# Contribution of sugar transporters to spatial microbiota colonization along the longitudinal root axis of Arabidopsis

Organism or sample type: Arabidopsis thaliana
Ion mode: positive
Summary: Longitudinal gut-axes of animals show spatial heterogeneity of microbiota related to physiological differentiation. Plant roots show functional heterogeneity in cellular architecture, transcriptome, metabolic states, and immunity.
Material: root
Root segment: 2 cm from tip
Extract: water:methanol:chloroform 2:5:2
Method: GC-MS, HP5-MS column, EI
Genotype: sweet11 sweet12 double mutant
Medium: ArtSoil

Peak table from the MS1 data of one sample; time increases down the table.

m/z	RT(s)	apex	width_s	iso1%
191.0	576	2.8e3	2	-
217.0	576	2.3e3	2	-
85.1	576	2.0e3	2	-
278.1	576	1.3e4	2	31
306.1	576	9.2e3	1	27
116.0	576	8.7e3	1	-
189.1	576	7.7e3	1	-
133.0	576	7.6e3	2	-
216.1	576	5.6e3	2	-
117.0	576	5.5e3	2	-
114.0	576	5.0e3	2	-
190.0	576	3.2e3	2	-
221.0	576	3.1e3	2	-
115.0	576	3.0e3	2	-
163.0	576	1.8e3	2	-
172.0	576	1.6e3	2	-
103.0	576	4.1e3	2	-
101.0	576	3.9e3	2	-
173.1	576	3.3e3	2	-
157.9	576	1.4e3	2	-
102.0	577	1.8e3	2	-
185.0	577	1.4e3	2	-
281.0	579	8.5e3	2	27
355.0	579	6.4e3	2	35
266.9	579	6.4e3	2	25
443.1	579	5.0e3	1	37
230.1	579	1.8e3	1	-
129.0	580	2.1e3	2	-
221.0	583	1.9e3	1	-
179.0	583	1.7e3	1	21
141.1	583	1.2e4	1	15
101.0	586	1.4e3	2	-
93.0	588	1.7e3	3	-
95.0	588	2.2e3	2	-
136.0	588	1.8e3	2	-
254.0	588	1.5e3	2	-
240.0	588	3.8e3	1	-
281.0	589	9.8e3	2	29
267.0	589	6.9e3	2	24
355.0	589	6.6e3	2	39
443.2	589	4.6e3	2	47
117.0	589	5.9e3	2	-
306.1	589	2.1e3	2	-
233.1	589	1.5e3	1	-
116.0	589	1.4e3	2	-
145.1	590	1.3e4	1	-
146.1	590	3.0e3	2	-
303.1	590	2.4e3	1	25
111.1	590	5.2e3	1	14
103.0	590	3.2e3	2	-
219.1	590	2.2e3	1	-
143.0	590	2.0e3	3	-
275.1	590	1.9e3	1	25
185.0	590	1.6e3	2	-
171.0	593	3.0e3	2	-
230.0	593	1.4e3	3	-
202.1	594	3.1e3	2	-
132.0	594	2.4e3	2	-
204.0	594	1.7e3	2	-
101.0	594	1.0e4	1	-
292.1	594	9.9e3	2	-
129.0	594	5.5e3	2	-
100.1	594	5.1e3	2	-
293.1	594	4.3e3	1	-
133.0	594	4.2e3	2	-
203.0	594	3.7e3	2	-
320.1	594	3.1e3	2	29
230.1	594	1.7e3	2	-
86.0	594	1.5e3	2	-
102.0	594	2.0e3	2	-
294.1	594	1.6e3	2	33
85.1	594	5.5e3	2	-
99.1	594	2.0e3	2	-
146.1	594	2.0e3	2	-
70.0	594	1.9e3	2	-
98.0	594	1.6e3	2	-
172.0	594	1.4e3	3	-
128.1	595	1.2e4	2	-
71.1	595	6.5e3	1	-
154.0	595	2.1e3	2	-
113.0	595	2.0e3	2	-
228.1	595	6.1e3	2	23
87.0	595	5.2e3	2	-
89.0	595	4.2e3	1	-
83.0	595	3.2e3	2	-
157.0	595	2.9e3	2	-
97.1	595	2.7e3	2	-
173.0	595	1.8e3	1	-
142.0	596	2.8e3	2	-
174.0	597	2.0e3	2	18
99.0	597	1.4e3	2	-
242.0	597	3.9e3	2	26
228.0	598	1.5e3	2	-
156.0	599	3.4e3	1	-
181.0	599	3.1e3	2	22
153.0	599	2.6e3	2	-
238.0	599	1.6e3	1	-
114.0	599	1.4e3	1	-
337.1	599	3.3e3	2	30
158.0	600	1.0e4	2	-
283.1	600	8.0e3	2	25
133.0	600	4.7e3	2	-
186.0	600	4.0e3	2	-
205.0	600	3.5e3	1	-
339.0	600	2.4e3	2	29
189.0	600	2.0e3	2	-
323.0	600	1.7e3	2	-
61.0	600	1.5e3	3	-
250.9	600	1.5e3	2	-
443.2	600	8.2e3	1	48
129.0	600	5.4e3	2	-
191.0	600	4.9e3	2	21
233.1	600	4.2e3	2	25
204.1	600	4.1e3	2	-
116.0	600	3.7e3	2	-
203.0	600	3.1e3	2	-
159.0	600	2.6e3	2	-
187.0	600	2.4e3	1	-
264.9	600	1.7e3	2	-
157.0	600	1.6e3	2	-
85.0	600	1.6e3	2	-
209.0	600	1.5e3	4	-
248.9	600	1.4e3	2	-
97.0	600	5.2e3	2	-
445.2	600	2.9e3	1	35
239.1	600	5.1e3	2	26
254.1	600	3.9e3	2	-
146.1	600	4.2e3	3	-
231.0	601	1.4e3	2	-
305.0	601	1.4e3	2	35
114.1	602	7.3e3	2	-
143.1	602	5.8e3	2	-
95.0	602	2.7e3	2	-
71.0	602	2.0e3	2	-
72.1	602	9.2e3	2	-
111.1	602	6.1e3	2	-
128.1	602	5.3e3	2	-
103.0	602	4.5e3	2	-
303.2	602	2.9e3	1	27
95.1	602	2.7e3	1	-
115.0	602	2.2e3	2	-
185.0	602	2.0e3	2	-
104.0	602	1.4e3	2	-
117.0	602	3.8e3	4	-
219.1	602	2.8e3	2	-
169.0	603	2.0e3	2	-
213.0	603	2.9e3	2	21
100.0	603	2.3e3	2	-
243.0	603	2.6e3	1	-
139.0	604	2.6e3	2	-
181.1	604	1.9e3	1	-
337.1	604	1.9e3	1	31
102.0	604	3.0e3	1	-
154.0	604	2.3e3	2	-
220.1	604	1.3e4	2	24
275.1	604	2.1e3	2	-
130.0	604	8.4e3	2	-
141.0	605	3.8e3	2	-
83.1	605	2.5e3	2	-
97.1	605	2.3e3	2	-
129.0	605	6.8e3	2	-
143.1	605	5.2e3	2	-
159.0	605	3.9e3	2	-
125.0	605	2.0e3	2	-
160.0	605	1.6e3	2	-
139.9	606	1.7e3	1	-
256.0	607	3.2e3	1	24
89.0	607	1.5e3	3	-
97.0	608	2.1e3	2	-
141.0	608	1.9e3	2	-
159.0	608	1.6e3	2	-
143.1	608	2.9e3	2	-
115.0	608	1.6e3	4	-
88.0	608	1.4e3	2	-
103.0	609	4.7e3	2	-
129.0	609	1.6e3	3	-
229.0	609	3.5e3	1	-
219.1	609	2.3e3	2	-
114.1	610	5.8e3	1	-
72.0	610	3.7e3	2	-
128.0	611	1.6e3	2	-
189.0	611	2.4e3	2	-
373.1	612	8.9e3	2	39
129.0	613	2.4e3	2	-
140.0	613	1.6e3	2	-
185.0	613	1.9e3	2	-
100.0	613	1.4e3	4	-
70.0	613	1.4e3	2	-
130.0	613	1.0e4	2	-
117.0	613	6.9e3	2	-
116.0	613	5.4e3	2	-
245.0	613	3.1e3	1	19
234.0	613	1.8e3	2	22
146.0	613	1.8e3	2	-
227.1	614	2.2e3	2	-
102.0	614	3.3e3	2	-
125.0	615	1.6e3	2	-
258.0	615	2.3e3	1	-
243.0	615	1.5e3	1	22
228.0	616	3.3e3	2	-
